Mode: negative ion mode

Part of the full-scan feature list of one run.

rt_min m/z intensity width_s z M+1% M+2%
4.95 163.040 2.1e1 8 - - -
5.00 1376.355 8.6e1 5 - - -
5.00 1179.291 5.5e1 6 1 61 -
5.02 390.126 2.5e1 5 - - -
5.02 250.942 1.6e1 7 - - -
5.02 246.936 1.6e1 4 - - -
5.03 519.185 3.7e1 4 - - -
5.05 248.937 2.5e1 20 - - -
5.07 389.126 1.3e2 5 - - -
5.07 159.896 3.4e1 13 - - -
5.07 148.903 2.0e1 16 - - -
5.10 416.105 6.6e2 4 - - -
5.19 246.935 1.6e1 14 - - -
5.20 246.856 1.6e1 13 - - -
5.24 161.892 4.0e1 9 - - -
5.31 143.899 2.0e1 39 - - -
5.31 304.791 1.9e1 6 - - -
5.31 137.010 1.6e1 17 - - -
5.34 144.897 1.9e1 7 - - -
5.41 591.173 2.1e2 5 1 30 3
5.41 161.892 3.6e1 14 - - -
5.49 144.893 2.8e1 6 - - -
5.49 250.940 2.3e1 6 - - -
5.54 146.900 3.5e1 30 - - -
5.60 148.898 1.6e1 9 - - -
5.68 164.895 4.4e1 107 - - -
5.73 591.175 5.2e1 4 1 41 -
5.73 851.325 2.8e1 7 - - -
5.83 146.901 2.6e1 8 - - -
5.85 164.895 3.9e1 10 - - -
5.90 161.894 3.8e1 99 - - -
6.00 476.110 4.1e2 3 - - -
6.00 492.105 4.0e2 4 1 21 -
6.00 246.936 1.6e1 14 - - -
6.07 248.939 1.8e1 13 - - -
6.11 143.899 1.6e1 34 - - -
6.14 144.895 2.6e1 11 - - -
6.24 164.894 3.6e1 20 - - -
6.26 246.941 1.6e1 10 - - -
6.31 144.896 2.7e1 36 - - -
